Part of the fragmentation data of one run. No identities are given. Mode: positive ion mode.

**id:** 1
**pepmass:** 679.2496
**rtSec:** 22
# mass/charge,Relative intensity
337.104,47
338.109,9
365.136,100
366.137,16

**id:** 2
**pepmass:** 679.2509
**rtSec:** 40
# mass/charge,Relative intensity
337.103,64
338.103,7
365.133,100
366.137,20
367.139,4

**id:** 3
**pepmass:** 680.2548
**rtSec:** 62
# mass/charge,Relative intensity
337.105,41
338.108,7
365.135,100
366.139,11
367.136,6

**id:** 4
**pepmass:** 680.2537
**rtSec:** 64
# mass/charge,Relative intensity
337.105,27
338.107,13
365.134,100
366.139,14

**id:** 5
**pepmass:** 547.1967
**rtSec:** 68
# mass/charge,Relative intensity
95.010,5
169.056,7
233.080,14
249.056,7
264.916,6
331.215,6
337.104,100
337.942,5
338.111,16
339.105,8
357.032,6
366.012,7
401.989,12
449.800,6
460.939,6
475.751,5
488.946,9
521.150,5

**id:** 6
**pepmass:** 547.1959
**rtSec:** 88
# mass/charge,Relative intensity
153.048,6
164.921,9
233.075,16
308.861,8
336.987,10
337.102,100
338.109,10
349.886,8
354.402,5
365.134,12
389.045,6
389.261,5
393.085,5
411.027,7
433.672,7
451.067,7
458.843,5
485.894,6

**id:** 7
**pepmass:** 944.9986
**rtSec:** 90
# mass/charge,Relative intensity
267.155,56
337.107,100
366.143,68
373.055,74
647.326,57
652.837,48
722.667,51
735.861,74
752.846,54
760.738,50
850.971,63
921.997,63
944.989,98

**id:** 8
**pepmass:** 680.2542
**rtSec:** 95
# mass/charge,Relative intensity
337.103,49
338.105,20
339.103,4
365.135,100
366.137,46
375.900,3
420.785,5
428.972,5
489.012,3
599.093,3
625.019,3

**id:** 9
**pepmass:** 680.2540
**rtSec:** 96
# mass/charge,Relative intensity
225.106,4
243.099,5
318.851,3
337.033,4
337.104,58
338.104,11
365.137,100
366.139,38
367.140,7
389.009,3
574.691,3
593.394,4

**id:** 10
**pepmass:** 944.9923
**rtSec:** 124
# mass/charge,Relative intensity
338.101,22
413.270,18
494.034,38
568.829,19
691.116,18
781.842,24
804.864,34
944.991,100

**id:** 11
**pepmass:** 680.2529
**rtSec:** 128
# mass/charge,Relative intensity
181.130,4
215.024,3
337.102,35
338.116,9
344.815,4
365.134,100
366.138,15
367.148,6
411.139,4
460.772,3
465.326,3
525.906,4
570.017,4
664.866,4

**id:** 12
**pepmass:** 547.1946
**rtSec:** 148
# mass/charge,Relative intensity
132.988,6
149.063,5
183.099,9
201.075,7
233.068,5
249.036,6
308.896,11
337.104,100
338.107,28
358.869,6
366.144,6
386.998,6
391.077,9
435.073,6
439.502,7
452.832,6
507.518,6
545.330,6

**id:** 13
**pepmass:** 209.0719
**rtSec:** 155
# mass/charge,Relative intensity
92.056,7
97.990,7
101.023,8
105.034,100
141.056,7
149.059,27
153.008,7
153.070,8
165.038,7
167.068,7
168.071,9
172.942,12
181.045,8
190.063,7
197.004,7
199.046,7
201.101,6
203.020,7

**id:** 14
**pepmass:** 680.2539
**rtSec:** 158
# mass/charge,Relative intensity
337.105,46
338.109,12
339.099,3
365.134,100
366.141,17

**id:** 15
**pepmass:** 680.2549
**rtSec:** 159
# mass/charge,Relative intensity
337.104,72
338.100,5
365.135,100
366.137,35

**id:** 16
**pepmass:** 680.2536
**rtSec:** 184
# mass/charge,Relative intensity
337.103,51
338.106,12
365.134,100
366.137,19

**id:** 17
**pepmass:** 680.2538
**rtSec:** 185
# mass/charge,Relative intensity
337.103,47
338.103,5
365.134,100
366.139,26

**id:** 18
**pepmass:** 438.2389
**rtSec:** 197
# mass/charge,Relative intensity
131.081,19
135.041,11
172.939,12
197.046,11
209.077,12
220.050,14
234.046,13
257.042,12
272.911,12
280.046,14
315.084,13
365.022,13
375.063,14
376.056,15
390.929,16
391.188,13
406.004,10
438.243,100

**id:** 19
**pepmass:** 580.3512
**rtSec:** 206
# mass/charge,Relative intensity
95.053,6
153.098,5
167.070,19
169.048,9
173.060,5
181.048,12
207.098,35
235.095,6
265.141,42
266.141,10
267.153,16
280.042,5
304.022,6
337.105,100
338.106,26
365.137,13
387.146,5
559.227,5

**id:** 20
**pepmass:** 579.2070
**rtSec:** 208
# mass/charge,Relative intensity
166.092,7
167.069,48
168.078,13
181.049,23
233.083,12
235.055,6
249.056,6
265.140,8
267.156,11
317.041,6
337.101,100
338.112,16
365.144,16
387.143,24
388.146,11
417.157,20
467.696,7
579.203,19

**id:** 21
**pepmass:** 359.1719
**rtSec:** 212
# mass/charge,Relative intensity
96.997,6
103.053,10
105.033,100
137.063,7
149.150,6
163.073,34
175.029,6
181.051,21
205.071,7
217.073,37
219.116,6
222.144,6
233.069,20
235.087,31
242.069,6
259.074,6
298.099,7
312.976,7

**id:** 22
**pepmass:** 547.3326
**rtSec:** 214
# mass/charge,Relative intensity
101.061,5
193.002,5
233.081,16
241.058,5
249.105,6
314.119,5
323.074,4
337.103,100
338.103,21
365.132,7
366.154,6
367.045,6
374.918,5
428.122,4
440.086,6
453.527,4
457.038,4
490.048,5

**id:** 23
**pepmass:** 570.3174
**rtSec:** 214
# mass/charge,Relative intensity
133.073,20
137.049,20
149.093,24
166.085,22
181.045,33
181.079,19
228.050,23
243.135,21
249.109,22
283.122,19
285.044,18
301.144,18
337.100,82
365.138,18
367.108,25
435.121,20
556.210,25
570.317,100

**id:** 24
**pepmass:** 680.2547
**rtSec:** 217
# mass/charge,Relative intensity
337.101,37
338.107,6
365.135,100
366.137,16
367.141,3

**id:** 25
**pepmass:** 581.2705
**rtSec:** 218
# mass/charge,Relative intensity
267.156,100
268.159,17
337.103,14

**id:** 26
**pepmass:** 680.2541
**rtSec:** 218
# mass/charge,Relative intensity
337.104,52
338.108,11
365.134,100
366.141,22
367.137,4

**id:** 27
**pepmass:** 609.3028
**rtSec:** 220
# mass/charge,Relative intensity
133.086,3
267.156,100
268.157,18
269.161,5
293.133,6
318.144,4
337.102,6
365.135,21

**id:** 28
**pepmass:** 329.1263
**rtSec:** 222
# mass/charge,Relative intensity
93.073,5
97.062,6
105.034,32
105.067,6
119.048,6
139.024,6
149.060,100
149.110,6
151.031,6
153.095,6
187.082,5
189.080,10
193.042,10
203.060,7
215.029,6
223.093,6
247.024,5
283.082,6

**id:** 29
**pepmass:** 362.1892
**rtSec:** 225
# mass/charge,Relative intensity
105.033,49
106.036,7
132.057,5
137.060,11
151.076,6
161.057,9
162.058,5
163.074,100
164.077,11
181.050,6
189.094,6
215.024,13
215.078,6
239.110,8
249.094,5
255.098,5
291.104,5
332.223,5

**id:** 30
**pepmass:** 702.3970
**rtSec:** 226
# mass/charge,Relative intensity
163.071,25
201.123,17
208.137,15
253.144,20
256.052,17
265.141,16
287.132,17
365.135,39
411.071,16
448.549,18
462.164,18
477.242,17
486.022,16
541.384,15
545.025,16
636.938,16
691.445,15
702.388,100

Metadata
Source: Homo sapiens
Acquired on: maXis
Study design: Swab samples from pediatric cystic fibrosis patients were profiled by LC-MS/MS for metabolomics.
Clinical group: pediatric cystic fibrosis
Method: maXis LC-MS/MS
Project: Pediatric CF samples
Repository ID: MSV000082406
